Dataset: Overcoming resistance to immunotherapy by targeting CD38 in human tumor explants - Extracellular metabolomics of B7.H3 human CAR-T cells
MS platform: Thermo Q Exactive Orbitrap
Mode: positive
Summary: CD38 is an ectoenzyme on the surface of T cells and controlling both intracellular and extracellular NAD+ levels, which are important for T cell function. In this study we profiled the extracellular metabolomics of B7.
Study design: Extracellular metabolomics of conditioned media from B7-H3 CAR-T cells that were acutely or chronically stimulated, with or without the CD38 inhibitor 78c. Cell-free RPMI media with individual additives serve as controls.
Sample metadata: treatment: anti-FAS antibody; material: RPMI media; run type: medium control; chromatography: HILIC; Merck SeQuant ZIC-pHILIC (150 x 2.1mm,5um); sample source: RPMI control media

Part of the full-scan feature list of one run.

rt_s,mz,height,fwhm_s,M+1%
450,242.102,3.2e5,6,-
452,378.140,2.4e6,10,15
452,257.077,2.1e6,15,12
452,203.103,1.2e6,16,-
452,126.092,5.1e5,13,-
452,172.108,3.2e5,10,-
453,275.087,2.1e6,31,-
453,269.074,7.2e5,13,-
453,253.046,4.1e5,9,-
453,204.135,3.5e5,8,-
454,182.092,2.2e6,14,-
454,279.059,6.2e5,14,-
454,257.124,5.5e5,14,-
454,211.072,5.4e5,18,-
454,112.112,4.2e5,13,-
454,257.090,4.2e5,14,-
454,227.055,3.4e5,22,-
455,117.068,1.6e6,9,-
455,103.054,9.2e5,14,-
455,184.072,7.3e5,16,-
455,242.150,6.6e5,12,-
455,237.196,3.1e5,73,-
456,212.103,2.2e6,20,17
456,226.045,1.7e6,15,21
456,115.039,1.5e6,21,-
456,91.054,1.5e6,14,-
456,300.134,9.0e5,15,20
456,445.154,8.3e5,13,-
456,113.035,6.6e5,14,-
456,301.032,5.6e5,9,-
456,77.039,5.2e5,12,-
456,160.076,4.6e5,14,-
456,289.073,3.8e5,16,-
456,288.203,3.5e5,15,-
456,219.134,3.2e5,12,-
457,575.130,3.0e6,18,27
457,137.060,1.8e6,13,-
457,150.076,1.6e6,20,-
457,112.087,1.4e6,6,-
457,166.098,9.5e5,45,-
457,206.082,9.4e5,13,-
457,309.127,9.1e5,9,-
457,303.082,6.5e5,12,-
457,126.066,6.3e5,7,-
457,188.071,5.8e5,44,-
457,113.071,5.6e5,8,-
457,154.098,5.4e5,9,-
457,128.107,5.2e5,82,-
457,109.065,4.1e5,10,-
457,160.108,3.7e5,14,-
457,152.082,3.7e5,18,-
457,277.089,3.3e5,10,-
457,261.061,3.3e5,16,-
458,130.068,3.1e6,14,-
458,127.076,1.9e6,12,-
458,183.079,1.9e6,14,-
458,285.058,1.7e6,16,15
458,126.103,1.5e6,13,-
458,366.116,1.4e6,13,-
458,300.123,1.1e6,15,22
458,107.049,9.5e5,8,-
458,95.049,7.8e5,14,-
458,173.082,6.7e5,12,-
458,144.096,6.3e5,12,-
458,597.112,5.5e5,6,-
458,137.073,4.5e5,9,-
458,288.134,4.4e5,13,-
460,444.150,3.1e6,14,-
460,191.105,2.5e6,13,-
460,156.074,1.4e6,13,-
460,171.090,1.2e6,16,-
460,164.071,7.6e5,13,-
460,381.137,6.8e5,18,-
460,119.069,6.4e5,13,-
460,279.159,4.2e5,15,-
460,194.113,3.9e5,9,-
460,260.059,3.6e5,17,-
460,123.079,3.3e5,20,-
460,142.086,3.1e5,40,-
461,223.108,1.4e6,14,-
461,165.049,5.0e5,8,-
461,230.066,3.2e5,24,-
462,150.058,1.8e6,9,-
462,100.076,1.2e6,12,-
462,194.085,1.2e6,50,-
462,170.100,6.5e5,10,-
462,109.076,5.6e5,17,-
462,286.103,4.4e5,25,-
462,182.054,4.0e5,17,-
462,122.068,3.8e5,14,-
463,171.077,3.3e6,12,-
463,172.133,2.3e6,69,-
463,202.119,2.0e6,17,-
463,153.066,8.2e5,17,-
463,184.108,7.8e5,24,-
463,115.050,7.1e5,16,-
463,109.101,4.9e5,69,-
463,454.177,3.3e5,12,-
464,88.076,1.2e6,68,-
464,273.108,1.1e6,29,-
464,152.047,7.8e5,76,-
464,146.980,6.0e5,22,-
464,140.082,3.8e5,18,-
465,156.077,1.2e6,20,-
465,133.061,8.7e5,22,-
465,367.050,7.4e5,22,-
465,168.069,3.4e5,67,-
465,210.088,3.3e5,61,-
467,144.982,1.2e6,39,-
467,203.118,3.5e5,7,-
467,392.288,3.4e5,45,-
468,201.051,6.2e5,13,-
468,168.139,6.2e5,71,-
468,420.213,4.6e5,17,-
468,171.149,3.6e5,37,-
468,236.077,3.5e5,8,-
469,162.106,3.2e6,13,-
469,161.092,2.9e6,14,14
469,162.107,2.8e6,12,-
469,187.071,2.7e6,24,8
469,114.092,2.6e6,21,-
469,144.066,1.3e6,17,-
469,291.119,8.4e5,16,-
469,169.061,6.2e5,26,-
469,154.057,3.6e5,10,-
469,180.069,3.4e5,13,-
470,163.110,1.5e6,13,-
470,141.066,1.2e6,22,-
470,198.076,8.0e5,15,-
470,204.160,6.9e5,10,-
470,102.091,6.4e5,14,-
470,86.060,6.4e5,22,-
470,251.988,5.4e5,10,-
470,449.039,4.3e5,13,-
470,260.197,3.9e5,18,-
470,246.061,3.8e5,22,-
470,156.066,3.6e5,35,-
470,200.103,3.6e5,29,-
470,280.118,3.4e5,17,-
470,199.072,3.3e5,22,-
470,207.124,3.2e5,43,-
470,112.039,3.2e5,22,-
471,190.108,2.1e6,66,-
471,229.093,1.0e6,14,-
471,206.045,5.6e5,13,-
471,308.113,5.3e5,15,-
471,257.027,4.9e5,17,-
472,251.075,1.1e6,12,-
472,206.103,8.1e5,12,-
472,367.097,7.2e5,10,-
472,215.103,5.3e5,26,-
472,227.103,3.3e5,21,-
473,162.104,1.3e6,14,-
473,350.162,1.0e6,10,-
473,259.140,8.5e5,14,-
473,162.059,7.5e5,12,-
473,162.124,6.1e5,13,-
473,162.170,5.4e5,8,-
473,212.067,5.2e5,15,-
473,162.126,4.9e5,12,-
475,89.035,1.2e6,13,-
475,532.184,4.5e5,9,-
475,267.049,3.5e5,9,-
475,290.160,3.4e5,21,-
476,356.088,1.0e6,12,-
476,385.004,5.1e5,24,-
476,239.114,4.1e5,16,-
476,177.087,4.1e5,31,-
476,190.119,3.3e5,10,-
477,120.066,3.3e6,18,-
477,202.071,1.5e6,17,-
477,550.195,1.3e6,12,28
477,451.173,1.2e6,12,20
477,155.082,1.1e6,35,-
477,137.071,8.4e5,29,-
477,172.116,8.1e5,47,-
477,218.114,7.0e5,14,-
477,294.155,6.9e5,41,-
477,261.121,6.5e5,20,-
477,175.098,5.9e5,16,-
477,245.113,5.2e5,22,-
477,187.225,4.9e5,64,-
477,312.111,4.4e5,21,-
477,221.113,4.2e5,26,-
477,191.103,4.1e5,14,-
477,261.145,4.0e5,14,-
477,260.124,4.0e5,16,-
477,164.092,3.9e5,23,-
477,325.089,3.9e5,9,-
477,549.198,3.6e5,13,-
477,260.075,3.5e5,14,-
477,200.201,3.4e5,44,-
477,230.150,3.4e5,12,-
477,112.051,3.3e5,30,-
478,270.145,4.0e5,14,-
478,511.050,3.3e5,15,-
479,250.051,8.7e5,43,-
479,494.080,7.1e5,15,-
479,277.089,6.1e5,11,-
479,155.045,5.6e5,6,-
